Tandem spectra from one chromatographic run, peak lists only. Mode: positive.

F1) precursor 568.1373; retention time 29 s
m/e	Rel. Int.
130.0499	9
131.0444	4
136.0387	9
140.0154	6
142.0307	4
149.0352	2
168.0104	5
170.0251	4
177.0321	57
178.0356	4
179.0293	2
180.0868	10
194.1030	7
211.0699	3
215.0464	3
231.0425	34
232.0435	4
233.0379	2
235.0207	12
243.0424	21
244.0457	3
245.0581	12
271.0197	3
288.0642	7
306.0735	6
313.1404	100
314.1430	16
331.1496	3
421.0856	17
422.0850	4
475.0931	7
550.1309	5
551.1240	2

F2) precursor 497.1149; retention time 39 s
m/e	Rel. Int.
84.0436	3
114.0380	2
119.0373	2
130.0459	8
131.0435	2
136.0608	100
137.0626	7
142.0868	5
159.0571	5
164.0162	2
175.0516	3
177.0337	18
184.0968	5
213.1230	3
231.0430	9
243.0462	2
259.1090	4
261.1256	9
288.0667	4
292.0903	2
293.0984	8
295.0930	2
306.0790	3
334.1210	4
335.0852	5
341.0939	3
348.0704	16
349.0733	3
428.0374	9
437.1522	26
438.1552	3
439.1503	4

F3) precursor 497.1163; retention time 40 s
m/e	Rel. Int.
84.0432	2
130.0489	8
131.0437	3
136.0613	100
137.0622	8
142.0859	4
157.0404	2
159.0577	4
175.0551	5
177.0323	17
184.0962	6
231.0415	6
252.0818	3
259.1130	5
261.1257	9
275.0861	2
292.0927	3
293.0989	9
306.0709	2
334.1269	4
335.0834	4
341.0928	3
348.0704	17
349.0705	3
428.0360	7
437.1504	19
438.1532	4
439.1549	3

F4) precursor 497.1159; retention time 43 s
m/e	Rel. Int.
84.0444	3
130.0490	6
131.0442	4
136.0611	100
137.0627	6
142.0859	4
159.0567	4
175.0533	3
177.0319	14
184.0962	3
231.0425	4
243.0423	2
259.1108	3
261.1258	7
288.0649	2
292.0893	2
293.0980	9
334.1252	3
335.0850	4
348.0696	15
428.0372	6
437.1519	14
438.1544	3

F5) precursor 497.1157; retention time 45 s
m/e	Rel. Int.
84.0453	2
130.0488	7
131.0455	3
136.0611	100
137.0624	8
142.0852	4
159.0576	3
175.0536	3
177.0318	15
184.0959	5
231.0423	5
259.1100	2
261.1264	8
288.0654	2
293.0977	8
334.1255	3
335.0807	4
341.0919	2
348.0703	13
428.0356	6
437.1515	14
438.1548	3

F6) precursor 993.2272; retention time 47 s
m/e	Rel. Int.
136.0595	2
159.0587	3
177.0316	7
250.0925	9
293.0962	6
306.0759	9
341.0900	3
348.0688	11
349.0706	4
419.1071	8
437.1518	26
438.1491	4
439.1478	3
464.1260	19
465.1289	6
503.1628	2
517.1216	5
548.1838	7
549.2017	2
566.1951	100
567.1987	27
568.1941	10
569.2001	3
601.1260	3
646.1616	20
647.1614	6
648.1578	5
662.2125	2
864.1804	8
975.2218	3
976.2216	2
993.2272	34

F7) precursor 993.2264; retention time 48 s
m/e	Rel. Int.
136.0619	3
159.0586	6
175.0544	3
177.0323	7
250.0925	7
306.0755	13
335.0843	4
348.0696	9
419.1028	5
437.1505	11
438.1582	6
464.1274	29
465.1262	7
466.1188	5
503.1625	5
517.1276	9
548.1849	5
566.1948	100
567.1951	24
568.1963	15
569.1879	2
601.1368	5
646.1559	14
647.1747	5
648.1589	5
664.1655	3
864.1870	8
975.2161	3
993.2302	32

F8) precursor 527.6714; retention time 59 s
m/e	Rel. Int.
130.0503	9
157.0719	6
170.0272	5
177.0318	13
180.0860	28
194.1021	14
227.0780	5
231.0395	16
235.0193	9
241.0783	8
265.0367	6
313.1394	100
314.1441	16
355.0732	9
442.1807	5

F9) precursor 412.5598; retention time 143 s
m/e	Rel. Int.
81.0344	2
119.0345	5
129.1053	3
136.0617	100
136.9285	10
137.0611	7
154.9416	6
172.9491	4
178.9394	5
196.9532	3
234.9732	3
281.0311	3
299.0493	9
317.0561	7
318.0584	2
323.0515	2
335.0664	10
336.0669	2
337.0621	3
341.0508	4
359.0695	4
361.0026	3
367.0501	2
379.0107	7
379.0787	2
397.0191	14
398.0261	4
411.0358	5

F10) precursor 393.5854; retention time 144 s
m/e	Rel. Int.
136.0610	100
137.0626	6
148.0603	2
172.0855	4
178.0720	5
198.0659	3
214.0708	2
216.0768	3
229.0847	3
232.0827	7
243.0873	17
334.0952	3
341.1233	13
342.1252	2
348.0704	2
359.1344	8

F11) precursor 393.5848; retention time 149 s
m/e	Rel. Int.
136.0619	100
137.0635	6
149.0235	10
172.0859	6
198.0660	6
214.0980	5
216.0764	9
232.0812	8
243.0866	23
244.0916	6
250.0928	5
323.1125	6
341.1233	16
359.1344	8

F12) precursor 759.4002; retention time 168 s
m/e	Rel. Int.
185.0873	5
231.1019	3
268.1265	5
286.1388	4
328.1947	3
345.2173	4
377.1438	11
397.1761	6
399.1263	9
415.1852	5
759.4028	100

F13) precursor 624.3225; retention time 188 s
m/e	Rel. Int.
393.9713	2
475.9939	3
477.9895	4
540.0062	11
558.0171	4
622.0287	100

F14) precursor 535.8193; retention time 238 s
m/e	Rel. Int.
89.0591	8
126.0220	19
133.0834	6
148.0037	100
199.1466	5
319.2418	4
337.2513	17
338.2514	5
355.2608	9
395.2605	4
413.2667	4
450.2704	4
462.2664	34
463.2670	13
480.2729	15
481.2751	6
484.2490	15
485.2513	5
500.2257	3
502.2573	25
503.2609	5
520.2721	20
521.2706	4

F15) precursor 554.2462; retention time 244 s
m/e	Rel. Int.
500.2164	6
518.2208	6
519.2327	2
536.2341	31
537.2423	8
538.2347	2
545.2397	2
554.2454	100

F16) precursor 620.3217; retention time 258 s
m/e	Rel. Int.
125.9913	2
145.0604	3
179.0468	3
247.9304	3
248.9790	2
269.9356	2
287.9464	4
289.9423	8
290.9243	2
291.9394	5
293.2112	3
311.9486	2
329.9555	3
331.9527	9
349.9637	2
351.9592	10
352.9468	3
353.9495	4
354.9451	2
373.9673	4
393.9706	18
395.9659	4
413.9798	13
415.9725	13
416.9504	3
455.9844	19
457.9800	8
475.9942	19
476.9931	3
477.9894	38
478.9842	5
540.0054	100
541.0110	12
558.0162	44
559.0192	5
602.0192	4

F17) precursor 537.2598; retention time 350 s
m/e	Rel. Int.
107.0873	8
119.0850	76
120.0889	8
123.0543	100
124.0563	8
129.0539	4
135.0796	35
136.0830	9
147.0670	4
415.2103	3

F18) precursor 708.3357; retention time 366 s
m/e	Rel. Int.
120.0450	13
131.0872	6
150.0533	8
152.0695	9
154.0521	10
166.0488	98
167.0550	11
168.0649	9
170.0781	10
196.0581	51
197.0668	7
203.1802	6
214.0703	100
215.0740	12
232.0817	51
267.1953	6
361.2743	54
361.3180	6
362.2734	11
624.2916	21
672.3170	6

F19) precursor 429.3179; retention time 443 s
m/e	Rel. Int.
137.0968	5
163.0744	5
165.0906	100
166.0933	16
167.0972	3
205.1227	6
355.2133	3
356.2174	5
371.1844	3
429.3177	71

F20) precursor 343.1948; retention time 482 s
m/e	Rel. Int.
343.1944	100

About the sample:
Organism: Mus musculus
MS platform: impact
Study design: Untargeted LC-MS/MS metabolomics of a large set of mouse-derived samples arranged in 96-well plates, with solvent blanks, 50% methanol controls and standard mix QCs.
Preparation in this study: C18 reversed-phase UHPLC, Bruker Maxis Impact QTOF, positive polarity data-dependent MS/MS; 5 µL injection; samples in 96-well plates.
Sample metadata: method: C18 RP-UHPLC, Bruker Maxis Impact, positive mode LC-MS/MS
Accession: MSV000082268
